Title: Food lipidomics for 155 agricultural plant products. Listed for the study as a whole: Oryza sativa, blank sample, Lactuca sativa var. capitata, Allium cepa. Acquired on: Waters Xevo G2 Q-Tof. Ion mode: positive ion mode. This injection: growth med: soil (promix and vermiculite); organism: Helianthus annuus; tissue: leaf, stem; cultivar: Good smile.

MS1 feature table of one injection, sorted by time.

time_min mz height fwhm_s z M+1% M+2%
1.43 999.809 7.7e2 3 - - -
1.44 277.220 4.9e2 1 - - -
1.44 999.549 5.5e2 2 - - -
1.45 118.087 4.5e2 4 - - -
1.45 316.287 3.9e2 2 - - -
1.45 279.232 4.3e2 6 - - -
1.46 283.208 5.8e2 4 - - -
1.46 277.217 5.0e2 7 - - -
1.46 599.403 4.8e2 4 - - -
1.46 602.368 3.1e2 5 - - -
1.47 147.930 4.4e2 7 - - -
1.49 546.364 1.4e3 7 - - -
1.49 147.932 7.6e2 18 - - -
1.49 411.280 4.7e2 2 - - -
1.50 574.396 7.4e2 7 - - -
1.50 575.393 5.3e2 3 - - -
1.50 437.328 5.1e2 5 - - -
1.51 833.609 7.5e2 6 - - -
1.51 221.156 5.7e2 5 - - -
1.51 1053.649 5.6e2 4 - - -
1.51 621.219 5.3e2 6 - - -
1.51 760.447 3.5e2 6 - - -
1.55 995.802 1.3e3 6 - - -
1.55 602.392 4.5e2 7 - - -
1.56 995.559 8.6e2 6 - - -
1.56 539.309 8.5e2 6 - - -
1.56 995.814 6.4e2 7 - - -
1.56 1047.681 5.8e2 6 - - -
1.58 1046.657 1.2e3 6 - - -
1.58 393.292 4.5e2 6 - - -
1.58 621.207 4.3e2 5 - - -
1.58 603.393 4.2e2 5 - - -
1.58 648.435 3.8e2 9 - - -
1.58 188.952 3.5e2 5 - - -
1.59 602.387 4.4e2 9 - - -
1.59 487.269 3.8e2 4 - - -
1.59 163.149 3.1e2 4 - - -
1.61 547.365 5.8e2 3 - - -
1.62 560.369 5.0e2 5 - - -
1.62 588.370 3.8e2 11 - - -
1.64 478.291 1.1e3 5 1 40 -
1.64 188.961 8.2e2 3 - - -
1.64 352.318 5.2e2 4 - - -
1.64 359.149 4.0e2 4 - - -
1.64 118.086 3.8e2 8 - - -
1.65 190.958 7.0e2 8 - - -
1.65 370.329 4.3e2 6 - - -
1.65 838.401 4.0e2 3 - - -
1.65 149.023 5.4e2 16 - - -
1.65 902.498 3.7e2 3 - - -
1.65 759.454 3.5e2 5 - - -
1.66 144.982 5.0e2 2 - - -
1.67 618.431 7.9e2 2 - - -
1.67 301.215 3.4e2 6 - - -
1.67 618.404 4.9e2 2 - - -
1.68 599.410 3.6e2 2 - - -
1.68 426.302 3.1e2 3 - - -
1.68 1268.739 3.4e2 3 - - -
1.68 522.351 3.4e2 2 - - -
1.69 283.196 5.6e2 2 - - -
1.69 988.551 4.4e2 2 - - -
1.69 952.051 9.8e2 5 - - -
1.69 952.302 8.6e2 3 - - -
1.69 583.411 4.1e2 2 - - -
1.69 989.566 3.1e2 5 - - -
1.70 228.234 9.4e2 4 - - -
1.70 1269.078 6.6e2 2 - - -
1.70 988.824 3.1e2 2 - - -
1.70 302.306 7.4e2 4 - - -
1.70 190.959 5.8e2 4 - - -
1.70 501.361 4.2e2 3 1 29 -
1.70 469.356 3.6e2 4 - - -
1.70 409.272 1.5e3 3 - - -
1.70 951.804 7.3e2 4 1 65 -
1.70 988.808 4.5e2 4 2 68 -
1.70 410.281 4.1e2 2 - - -
1.70 951.541 4.1e2 1 - - -
1.70 559.361 3.9e2 2 - - -
1.70 273.266 3.2e2 2 - - -
1.71 301.220 4.4e2 2 - - -
1.71 169.138 3.2e2 2 - - -
1.71 520.275 3.2e2 2 - - -
1.71 602.428 6.5e2 10 - - -
1.71 425.294 4.9e2 4 - - -
1.71 538.356 4.1e2 2 - - -
1.72 985.065 8.5e2 1 - - -
1.72 984.308 3.5e2 2 - - -
1.72 478.291 9.5e2 4 - - -
1.72 300.291 5.5e2 2 - - -
1.72 538.336 4.1e2 2 - - -
1.72 1312.746 3.5e2 2 - - -
1.73 326.380 1.4e3 3 - - -
1.73 984.809 1.3e3 4 - - -
1.73 615.402 4.8e2 3 - - -
1.73 171.149 3.9e2 4 - - -
1.73 985.304 6.5e2 3 - - -
1.73 1313.078 4.1e2 3 - - -
1.73 297.245 3.8e2 1 - - -
1.73 984.325 7.1e2 1 - - -
1.73 285.222 3.3e2 3 - - -
